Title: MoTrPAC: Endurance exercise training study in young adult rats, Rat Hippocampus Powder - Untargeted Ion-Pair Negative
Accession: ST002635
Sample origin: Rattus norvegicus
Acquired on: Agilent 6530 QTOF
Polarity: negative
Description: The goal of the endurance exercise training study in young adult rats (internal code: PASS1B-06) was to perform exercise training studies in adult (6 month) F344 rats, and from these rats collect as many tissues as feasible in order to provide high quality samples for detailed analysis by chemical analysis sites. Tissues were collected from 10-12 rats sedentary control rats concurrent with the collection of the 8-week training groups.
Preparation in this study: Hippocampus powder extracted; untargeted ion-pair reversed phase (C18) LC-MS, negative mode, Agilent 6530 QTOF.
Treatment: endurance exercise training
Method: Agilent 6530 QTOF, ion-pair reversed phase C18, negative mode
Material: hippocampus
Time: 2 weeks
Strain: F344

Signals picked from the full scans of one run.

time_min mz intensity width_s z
1.93 574.951 9.5e2 6 -
1.97 498.981 9.3e2 15 -
1.98 234.956 1.6e3 9 -
1.98 479.008 1.4e3 8 -
1.98 496.974 1.3e3 8 -
2.00 654.963 1.1e3 12 -
2.02 135.032 3.1e3 11 -
2.02 556.971 2.2e3 16 -
2.02 539.003 1.5e3 8 -
2.02 982.991 1.2e3 12 -
2.02 545.015 1.1e3 19 -
2.02 598.957 1.1e3 18 -
2.02 580.983 1.0e3 21 -
2.02 293.052 1.0e3 9 -
2.02 414.977 9.5e2 10 -
2.05 558.968 9.9e2 10 -
2.07 397.005 1.7e3 11 -
2.07 463.013 1.4e3 17 -
2.08 480.985 1.2e3 21 -
2.10 1039.936 1.2e3 4 -
2.15 982.996 9.7e2 15 -
2.17 491.133 1.7e3 9 -
2.17 250.952 1.3e3 8 -
2.17 612.190 1.2e3 8 -
2.18 486.221 1.5e3 13 -
2.18 530.185 1.2e3 9 -
2.18 459.119 1.1e3 7 -
2.18 694.204 1.1e3 6 -
2.18 573.131 1.0e3 10 -
2.20 480.203 1.7e3 5 -
2.20 409.130 1.4e3 11 -
2.20 568.225 1.4e3 10 -
2.20 536.209 1.2e3 4 -
2.22 180.066 2.6e3 7 -
2.22 562.206 1.6e3 7 -
2.22 644.210 9.9e2 6 -
2.22 550.057 9.5e2 12 -
2.23 610.085 1.1e3 8 -
2.23 236.004 1.1e3 11 -
2.23 1040.039 9.7e2 31 -
2.27 552.059 1.5e3 27 -
2.28 130.945 2.4e3 33 -
2.28 546.041 1.5e3 23 -
2.28 143.992 1.4e3 4 -
2.30 540.105 9.3e2 7 -
2.32 534.083 1.7e3 8 -
2.32 611.174 1.2e3 12 -
2.33 447.172 2.8e3 10 -
2.33 547.150 1.5e3 10 -
2.33 215.065 1.4e3 17 -
2.33 616.086 1.3e3 12 -
2.33 370.080 1.2e3 27 -
2.33 625.130 1.2e3 16 -
2.33 576.157 1.2e3 10 -
2.35 430.223 3.4e3 8 -
2.35 523.156 2.7e3 14 -
2.35 130.088 2.0e3 16 -
2.35 424.136 1.9e3 9 -
2.35 541.129 1.8e3 11 -
2.35 530.198 1.5e3 8 -
2.35 617.111 1.3e3 18 -
2.35 705.133 1.2e3 19 -
2.35 674.142 1.0e3 11 -
2.37 436.242 4.0e3 7 -
2.37 402.159 3.2e3 9 -
2.37 512.225 3.1e3 6 -
2.37 430.077 2.4e3 10 -
2.37 289.184 2.4e3 8 -
2.37 714.245 2.0e3 7 -
2.37 442.262 2.0e3 7 -
2.37 589.319 1.9e3 6 -
2.37 543.199 1.5e3 9 -
2.37 701.093 1.5e3 14 -
2.37 288.076 1.5e3 11 -
2.37 725.176 1.4e3 7 -
2.37 536.218 1.3e3 9 -
2.37 716.246 1.2e3 4 -
2.37 490.097 1.2e3 11 -
2.37 747.304 1.2e3 5 -
2.37 528.068 1.2e3 25 -
2.37 765.278 1.2e3 6 -
2.37 543.124 1.1e3 15 -
2.37 618.220 1.0e3 9 -
2.37 771.295 9.8e2 7 -
2.37 484.164 9.6e2 7 -
2.38 518.246 3.4e3 6 -
2.38 702.292 3.2e3 7 1
2.38 561.171 3.1e3 9 -
2.38 441.153 3.0e3 11 -
2.38 555.235 2.8e3 6 -
2.38 696.274 2.8e3 8 -
2.38 594.228 2.7e3 10 -
2.38 643.173 2.7e3 9 -
2.38 720.266 2.2e3 6 -
2.38 583.299 2.1e3 5 -
2.38 665.303 1.9e3 6 -
2.38 567.190 1.8e3 9 -
2.38 671.321 1.8e3 5 -
2.38 558.164 1.7e3 7 -
2.38 605.158 1.7e3 17 -
2.38 647.182 1.7e3 5 1
2.38 212.091 1.6e3 20 -
2.38 855.369 1.6e3 5 -
2.38 676.234 1.5e3 12 -
2.38 595.338 1.5e3 6 -
2.38 117.929 1.5e3 54 -
2.38 564.180 1.4e3 8 -
2.38 459.126 1.4e3 11 -
2.38 682.255 1.4e3 5 -
2.38 563.170 1.4e3 9 -
2.38 543.051 1.3e3 13 -
2.38 645.171 1.3e3 8 -
2.38 796.247 1.3e3 8 -
2.38 559.165 1.3e3 5 -
2.38 432.071 1.2e3 9 -
2.38 689.295 1.2e3 6 -
2.38 713.227 1.2e3 6 -
2.38 878.255 1.2e3 7 -
2.38 801.157 1.1e3 8 -
2.38 606.177 1.1e3 15 -
2.38 802.263 9.7e2 4 -
2.38 708.313 9.6e2 6 -
2.38 583.152 9.3e2 8 -
2.40 380.177 4.4e3 9 -
2.40 549.216 4.1e3 8 1
2.40 631.219 3.1e3 9 -
2.40 359.150 2.4e3 12 -
2.40 512.080 2.3e3 13 1
2.40 600.248 2.1e3 9 -
2.40 612.201 1.6e3 9 -
2.40 365.168 1.5e3 11 -
2.40 623.132 1.5e3 21 -
2.40 649.192 1.5e3 10 -
2.40 500.125 1.5e3 9 -
2.40 827.220 1.4e3 5 -
2.40 742.397 1.4e3 5 -
2.40 694.207 1.4e3 10 1
2.40 778.276 1.4e3 4 -
2.40 536.057 1.4e3 12 -
2.40 524.265 1.3e3 7 -
2.40 784.296 1.2e3 7 -
2.40 688.181 1.1e3 10 -
2.40 659.134 1.1e3 5 -
2.40 465.145 1.0e3 8 -
2.40 770.180 1.0e3 9 -
2.40 867.322 9.9e2 5 -
2.40 776.208 9.6e2 20 -
2.42 625.201 4.4e3 9 1
2.42 472.125 3.1e3 12 -
2.42 509.113 3.0e3 11 -
2.42 529.175 1.9e3 20 -
2.42 662.189 1.9e3 10 -
2.42 487.090 1.7e3 9 -
2.42 681.143 1.5e3 17 -
2.42 591.119 1.3e3 5 -
2.42 569.187 1.1e3 8 -
2.42 729.193 1.0e3 6 -
2.42 702.116 9.6e2 9 -
2.42 325.986 9.4e2 5 -
2.43 478.143 2.9e3 12 -
2.43 494.110 1.7e3 13 -
2.43 99.926 1.4e3 34 -
2.43 738.177 1.4e3 7 -
2.43 656.173 1.2e3 8 -
2.43 360.999 1.2e3 14 -
2.43 611.174 1.2e3 7 -
2.43 644.174 1.1e3 9 -
2.43 699.114 1.1e3 24 -
2.43 687.161 9.9e2 20 -
2.45 554.129 2.2e3 7 -
2.45 576.110 2.1e3 15 -
2.45 572.099 1.8e3 11 -
2.45 560.146 1.6e3 13 -
2.45 483.053 1.2e3 8 -
2.45 696.124 1.2e3 9 -
2.45 470.055 1.1e3 30 -
2.45 342.988 1.1e3 10 -
2.45 545.045 1.0e3 9 -
2.45 574.097 9.4e2 9 -
2.47 359.003 2.1e3 18 -
2.47 628.042 2.1e3 20 -
2.47 441.006 2.1e3 14 -
2.47 540.041 1.8e3 9 -
2.47 665.157 1.5e3 13 -
2.47 401.052 1.4e3 13 -
2.47 616.075 1.3e3 16 -
2.47 710.049 1.2e3 20 1
2.47 585.100 1.2e3 13 -
2.48 134.047 2.5e3 11 -
2.48 423.033 2.2e3 11 -
2.48 610.063 1.4e3 9 -
2.48 630.040 1.4e3 9 -
2.48 588.065 1.0e3 16 -
2.48 458.102 9.9e2 7 -
2.50 452.083 1.9e3 20 -
2.50 505.036 1.8e3 11 -
2.52 803.994 9.9e2 8 -
2.53 558.966 1.1e3 18 -
2.55 480.985 1.6e3 22 -
2.55 523.008 1.4e3 12 -
